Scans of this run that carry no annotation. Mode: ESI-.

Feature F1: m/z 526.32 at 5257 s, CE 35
466.32  10000

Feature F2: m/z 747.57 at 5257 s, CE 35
687.59  10000

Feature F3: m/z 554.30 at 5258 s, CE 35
504.44  10000

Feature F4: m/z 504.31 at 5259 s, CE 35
279.24  10000

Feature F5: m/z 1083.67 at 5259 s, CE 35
431.14  6733
564.46  10000
789.35  2122

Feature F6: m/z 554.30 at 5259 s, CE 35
504.40  10000

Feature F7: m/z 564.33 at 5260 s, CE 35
504.47  1224
505.48  4343
506.37  10000

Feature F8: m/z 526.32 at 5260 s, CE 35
466.31  10000

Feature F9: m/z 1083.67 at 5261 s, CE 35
689.35  5449
805.27  7275
829.74  9375
1064.71  10000

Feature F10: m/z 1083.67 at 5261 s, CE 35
329.04  10000
1066.15  6904

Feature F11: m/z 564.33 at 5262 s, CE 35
504.33  967
505.35  1771
506.33  10000

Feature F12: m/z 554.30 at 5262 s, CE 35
504.46  10000

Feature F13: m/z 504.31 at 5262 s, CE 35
279.29  10000
280.23  2944

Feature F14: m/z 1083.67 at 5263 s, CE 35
467.54  10000
504.60  8555
772.62  3176
833.53  4331
995.83  2939

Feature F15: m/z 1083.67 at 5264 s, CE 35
432.26  1333
504.46  10000
564.32  2007
588.11  1144
746.47  2203
772.86  1598
829.32  1031
899.89  804
1023.65  873

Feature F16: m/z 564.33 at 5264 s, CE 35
504.45  908
505.47  1854
506.37  10000

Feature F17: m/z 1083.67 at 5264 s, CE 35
856.18  7856
988.35  10000
1027.46  2754

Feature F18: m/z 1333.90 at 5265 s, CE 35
1217.56  2910
1312.91  10000

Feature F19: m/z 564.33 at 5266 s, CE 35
504.32  10000

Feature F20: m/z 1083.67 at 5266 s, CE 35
504.37  8579
505.24  592
564.23  10000
565.31  1409
1023.45  3716

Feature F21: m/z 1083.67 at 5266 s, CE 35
505.02  6128
505.68  5840
564.30  3372
565.39  3120
566.30  10000
1041.79  3687

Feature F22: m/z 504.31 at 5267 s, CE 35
279.29  10000
280.27  5586

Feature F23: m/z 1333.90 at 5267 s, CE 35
725.32  6069
812.67  4360
1313.92  10000

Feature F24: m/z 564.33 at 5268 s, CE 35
504.34  10000

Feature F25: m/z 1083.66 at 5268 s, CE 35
564.19  2079
566.37  9360
622.51  2786
651.38  10000
731.35  5054
754.56  2091
788.51  5879
1024.08  9272

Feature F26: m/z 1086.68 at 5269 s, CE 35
504.34  4365
1041.92  10000

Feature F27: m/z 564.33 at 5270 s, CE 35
504.35  10000

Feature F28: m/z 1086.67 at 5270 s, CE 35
566.26  10000

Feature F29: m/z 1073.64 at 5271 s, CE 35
955.77  10000

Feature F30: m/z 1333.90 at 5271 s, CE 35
1313.85  6538
1316.95  10000

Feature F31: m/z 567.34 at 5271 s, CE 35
504.48  798
505.48  2581
506.44  5723
507.39  10000

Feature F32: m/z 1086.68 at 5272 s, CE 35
829.50  10000

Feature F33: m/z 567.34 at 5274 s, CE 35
504.46  513
505.40  2203
506.43  7324
507.37  10000

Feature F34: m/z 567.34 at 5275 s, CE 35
505.46  2505
506.38  4470
507.35  10000

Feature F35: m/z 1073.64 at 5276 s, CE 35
836.41  10000

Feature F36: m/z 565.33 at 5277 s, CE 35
504.33  10000
505.32  1371

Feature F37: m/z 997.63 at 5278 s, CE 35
281.55  2439
478.54  8428
702.05  10000
979.42  8164

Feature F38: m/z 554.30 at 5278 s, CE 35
433.47  1160
504.39  10000
505.51  7505
519.62  631

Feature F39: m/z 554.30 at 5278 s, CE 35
301.14  2457
504.35  10000
505.46  4009
523.38  1954
536.48  688

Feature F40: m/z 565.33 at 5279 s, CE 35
504.35  10000
505.30  1064

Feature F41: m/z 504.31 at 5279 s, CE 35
279.23  10000

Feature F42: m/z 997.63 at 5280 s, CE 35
281.35  589
478.35  10000

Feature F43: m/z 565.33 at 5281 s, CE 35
504.34  10000
505.30  443

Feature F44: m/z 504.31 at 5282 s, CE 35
279.23  10000

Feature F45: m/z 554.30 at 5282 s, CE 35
504.23  10000

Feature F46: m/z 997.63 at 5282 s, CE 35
281.35  681
478.32  10000

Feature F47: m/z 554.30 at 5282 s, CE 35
504.31  10000
505.71  3164
540.10  3169

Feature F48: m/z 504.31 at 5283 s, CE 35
279.23  10000

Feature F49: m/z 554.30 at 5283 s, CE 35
504.40  10000

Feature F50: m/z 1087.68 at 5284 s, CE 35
345.21  10000

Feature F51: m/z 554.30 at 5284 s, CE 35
504.18  10000
505.42  4368

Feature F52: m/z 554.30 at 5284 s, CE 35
479.31  699
504.52  10000
505.53  4414
537.42  862

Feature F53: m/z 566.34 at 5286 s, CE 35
504.44  2023
505.39  10000
506.37  6919

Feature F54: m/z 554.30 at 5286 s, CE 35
279.24  1252
363.22  5933
494.58  2852
504.14  10000
535.57  5200

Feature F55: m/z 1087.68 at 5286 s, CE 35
1069.56  10000

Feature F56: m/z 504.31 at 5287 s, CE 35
279.24  5322
280.29  10000
281.29  4878

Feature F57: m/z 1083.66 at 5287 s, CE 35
448.39  10000

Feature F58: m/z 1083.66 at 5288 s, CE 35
711.76  5229
805.48  10000

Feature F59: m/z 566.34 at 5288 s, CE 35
504.46  903
505.53  2668
506.36  10000

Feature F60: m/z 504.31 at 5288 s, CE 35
279.26  10000
280.26  4624

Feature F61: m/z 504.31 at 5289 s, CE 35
279.27  6597
280.24  10000
281.26  9209

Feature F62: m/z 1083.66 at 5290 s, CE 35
435.40  10000

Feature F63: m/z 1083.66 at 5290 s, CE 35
564.15  7544
566.11  10000

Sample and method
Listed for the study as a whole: food metagenome, blank sample
Instrument: LTQ-FT (Thermo Fisher Scientific)
Sample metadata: organism: food metagenome; food: Bread
Study: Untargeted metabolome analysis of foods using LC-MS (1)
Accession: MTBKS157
